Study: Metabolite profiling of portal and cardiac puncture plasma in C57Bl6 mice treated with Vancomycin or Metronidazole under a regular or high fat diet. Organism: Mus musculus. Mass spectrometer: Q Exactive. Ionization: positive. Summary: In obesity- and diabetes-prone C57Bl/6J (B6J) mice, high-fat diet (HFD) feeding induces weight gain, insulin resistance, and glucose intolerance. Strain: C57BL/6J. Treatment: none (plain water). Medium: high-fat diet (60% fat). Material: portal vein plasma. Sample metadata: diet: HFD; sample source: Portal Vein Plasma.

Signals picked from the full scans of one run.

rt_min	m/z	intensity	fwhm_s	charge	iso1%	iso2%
8.19	488.164	1.0e6	3	1	26	-
8.19	219.096	5.2e5	3	-	-	-
8.19	131.046	2.4e5	3	-	-	-
8.19	543.112	1.9e5	2	-	-	-
8.20	84.044	2.5e6	2	1	6	-
8.20	315.125	1.2e6	4	-	-	-
8.20	244.585	6.9e5	4	2	28	-
8.20	171.075	6.1e5	5	1	7	-
8.20	116.065	2.7e5	1	-	-	-
8.20	162.075	2.3e5	28	-	-	-
8.20	187.035	1.9e5	4	-	-	-
8.21	70.065	1.8e6	1	-	-	-
8.21	101.070	1.6e6	4	-	-	-
8.21	337.107	5.2e5	5	-	-	-
8.21	193.057	1.8e5	4	-	-	-
8.21	167.021	1.7e6	4	1	7	-
8.21	161.091	3.8e5	3	-	-	-
8.21	118.064	2.7e5	29	-	-	-
8.22	247.165	1.1e6	10	-	-	-
8.22	171.148	9.0e5	19	-	-	-
8.22	526.120	2.9e5	5	-	-	-
8.22	375.062	2.7e5	5	-	-	-
8.22	510.146	2.0e5	3	-	-	-
8.22	203.138	8.6e5	3	1	15	-
8.22	147.071	8.1e5	2	-	-	-
8.22	359.088	4.7e5	6	1	10	-
8.22	527.139	3.6e5	4	-	-	-
8.22	169.065	3.5e5	2	-	-	-
8.22	81.017	3.3e5	41	-	-	-
8.22	231.132	1.7e5	2	-	-	-
8.23	70.065	2.9e6	2	1	4	-
8.23	90.054	2.7e5	2	-	-	-
8.23	248.168	1.6e5	9	-	-	-
8.23	183.073	1.7e5	3	-	-	-
8.24	269.693	2.1e5	3	2	43	-
8.25	160.033	6.2e5	2	-	-	-
8.25	240.100	3.6e5	4	1	17	-
8.25	138.052	8.0e5	2	1	5	-
8.26	360.135	2.8e5	3	1	19	-
8.26	518.816	4.8e5	6	2	41	-
8.26	90.054	3.7e5	4	-	-	-
8.26	217.128	2.3e5	3	-	-	-
8.26	413.320	2.0e5	4	-	-	-
8.26	276.178	1.7e5	3	-	-	-
8.26	512.331	1.7e5	3	1	27	-
8.27	207.164	1.7e5	4	2	32	-
8.28	220.018	4.7e5	4	1	11	36
8.28	385.289	2.1e5	3	1	23	-
8.31	90.976	2.6e5	12	-	-	-
8.32	105.103	1.9e6	3	-	-	-
8.33	207.205	1.7e6	2	1	13	-
8.33	243.182	1.3e6	4	-	-	-
8.34	496.300	1.7e5	3	-	-	-
8.34	160.022	1.9e5	2	-	-	-
8.35	106.107	2.0e5	4	-	-	-
8.35	245.178	4.7e5	4	-	-	-
8.35	199.156	2.4e5	5	-	-	-
8.36	105.103	1.2e6	2	-	-	-
8.36	148.113	1.7e5	5	-	-	-
8.36	365.114	6.0e5	4	1	25	-
8.39	540.327	1.1e6	6	2	52	-
8.39	357.294	4.0e5	3	1	17	-
8.39	136.047	8.5e5	1	-	-	-
8.39	100.111	2.1e5	6	-	-	-
8.40	276.142	7.2e5	3	1	13	-
8.40	385.289	4.8e5	4	1	22	-
8.41	90.054	6.4e5	2	-	-	-
8.41	288.142	2.2e5	3	-	-	-
8.42	133.073	2.2e6	2	-	-	-
8.42	75.100	5.3e5	2	-	-	-
8.43	375.713	1.4e6	4	2	41	-
8.44	102.127	2.8e6	1	-	-	-
8.44	90.054	1.5e6	2	-	-	-
8.44	163.122	3.4e5	4	-	-	-
8.44	155.055	1.8e5	4	-	-	-
8.44	133.073	2.4e6	2	1	5	-
8.44	750.416	2.7e5	3	1	37	-
8.44	301.099	2.0e5	3	-	-	-
8.45	114.066	5.0e5	6	-	-	-
8.45	176.040	4.4e5	4	-	-	-
8.45	307.108	3.1e5	3	-	-	-
8.45	438.176	2.0e5	4	-	-	-
8.45	149.022	1.6e5	2	-	-	-
8.45	416.194	2.9e6	4	1	14	-
8.45	102.127	2.6e6	1	-	-	-
8.45	547.264	7.3e5	4	1	23	-
8.45	152.021	2.6e5	7	-	-	-
8.45	525.281	2.4e5	2	-	-	-
8.45	264.141	2.3e5	4	-	-	-
8.45	185.988	2.2e5	11	-	-	-
8.45	496.336	2.2e5	10	-	-	-
8.45	432.168	1.9e5	3	-	-	-
8.45	139.987	5.6e5	10	-	-	-
8.45	678.330	4.9e5	4	-	-	-
8.45	234.000	2.5e5	4	-	-	-
8.45	123.080	2.4e5	23	-	-	-
8.45	100.075	2.1e5	33	-	-	-
8.45	126.054	2.0e5	17	-	-	-
8.46	143.958	5.6e5	10	-	-	-
8.46	205.081	2.8e5	4	-	-	-
8.46	142.990	2.4e5	9	-	-	-
8.46	172.030	3.0e5	7	-	-	-
8.47	102.127	2.8e6	2	-	-	-
8.47	145.954	3.2e5	10	-	-	-
8.47	161.969	2.9e5	9	-	-	-
8.47	518.314	2.5e5	7	-	-	-
8.48	140.995	7.1e5	10	-	-	-
8.48	111.020	2.5e5	10	-	-	-
8.48	100.111	2.1e5	15	-	-	-
8.48	186.980	1.4e6	11	1	6	-
8.48	131.533	2.9e5	9	-	-	-
8.48	141.982	2.6e5	10	-	-	-
8.49	583.399	2.1e5	4	1	28	-
8.49	409.112	1.8e5	9	-	-	-
8.49	228.006	2.7e5	10	-	-	-
8.49	188.977	2.1e5	10	-	-	-
8.50	189.122	9.3e5	4	1	10	-
8.50	190.117	2.1e5	5	-	-	-
8.50	257.201	1.0e6	4	2	33	-
8.51	102.127	2.9e6	2	-	-	-
8.51	329.152	3.6e5	2	-	-	-
8.51	245.074	3.3e5	31	-	-	-
8.51	177.099	2.7e5	3	-	-	-
8.51	428.331	2.1e5	3	1	25	-
8.51	292.203	1.2e6	3	1	5	-
8.51	177.105	1.2e6	4	1	8	-
8.51	214.058	9.1e5	2	-	-	-
8.51	226.010	6.8e5	10	1	9	-
8.52	113.070	2.5e5	4	-	-	-
8.53	562.339	1.3e6	7	2	56	-
8.53	163.132	7.3e5	106	-	-	-
8.53	292.705	3.3e5	4	-	-	-
8.53	220.065	3.2e5	4	1	8	-
8.53	102.127	2.7e6	3	-	-	-
8.54	146.080	7.2e5	4	1	7	-
8.54	387.305	2.1e5	4	1	21	-
8.57	301.209	1.7e5	6	-	-	-
8.58	118.085	4.2e5	7	1	6	-
8.58	343.085	1.5e6	4	1	17	10
8.58	288.103	4.0e5	4	1	16	3
8.59	144.555	2.5e5	4	-	-	-
8.59	327.111	1.1e6	4	1	17	-
8.59	154.066	3.4e5	4	2	18	-
8.59	194.095	2.0e5	4	2	25	-
8.60	272.206	2.1e5	4	1	11	-
8.61	102.127	2.8e6	4	-	-	-
8.61	104.070	4.1e5	1	-	-	-
8.61	198.086	3.9e5	4	-	-	-
8.62	181.987	1.8e5	28	-	-	-
8.62	355.008	2.9e5	5	-	-	-
8.62	238.043	1.7e5	4	-	-	-
8.63	221.168	1.4e6	4	2	29	-
8.63	216.062	1.2e6	3	1	5	-
8.64	262.126	1.9e5	3	1	11	-
8.64	255.089	1.9e5	4	1	13	-
8.65	584.854	7.7e5	9	-	-	-
8.66	245.159	2.8e5	4	1	17	-
8.67	584.352	1.3e6	10	1	25	-
8.67	256.211	1.1e6	3	1	13	-
8.67	253.182	3.2e5	5	2	34	-
8.68	284.206	5.2e5	5	2	23	-
8.68	261.142	3.4e5	3	1	12	-
8.68	125.985	3.5e5	21	-	-	-
8.69	102.127	2.8e6	3	-	-	-
8.69	110.008	5.6e5	2	-	-	-
8.69	205.119	3.7e5	2	-	-	-
8.69	146.979	2.9e5	16	-	-	-
8.70	276.117	1.0e6	4	1	13	-
8.70	85.027	4.6e5	2	-	-	-
8.70	239.147	2.4e5	44	-	-	-
8.70	562.840	2.0e5	3	-	-	-
8.71	102.127	2.6e6	2	-	-	-
8.71	152.035	8.3e5	7	-	-	-
8.71	111.009	1.8e5	6	-	-	-
8.72	153.032	1.0e6	8	-	-	-
8.72	129.019	1.7e5	6	-	-	-
8.72	128.018	1.2e6	7	1	3	18
8.72	205.120	1.1e6	3	-	-	-
8.72	85.028	7.7e5	4	-	-	-
8.72	94.045	3.1e5	3	-	-	-
8.72	354.009	2.2e5	5	-	-	-
8.73	226.103	7.8e5	4	-	-	-
8.73	145.049	4.9e5	5	-	-	-
8.73	144.981	4.8e5	15	-	-	-
8.73	407.235	2.9e5	3	1	15	-
8.73	100.111	2.8e5	3	-	-	-
8.73	112.006	2.0e5	5	-	-	-
8.73	240.179	3.0e5	36	-	-	-
8.74	110.008	9.9e5	6	-	-	-
8.75	204.118	2.6e6	2	-	-	-
8.75	606.867	9.0e5	9	1	11	-
8.75	129.065	4.1e5	4	-	-	-
8.76	169.045	7.3e5	9	-	-	-
8.76	196.153	2.5e5	11	-	-	-
8.77	102.127	2.6e6	3	-	-	-
8.77	248.147	7.9e5	3	1	14	-
8.77	349.015	2.9e6	4	1	11	37
8.77	166.052	1.9e6	5	1	6	5
8.77	262.163	1.1e6	3	1	13	-
8.77	104.106	1.0e6	9	-	-	-
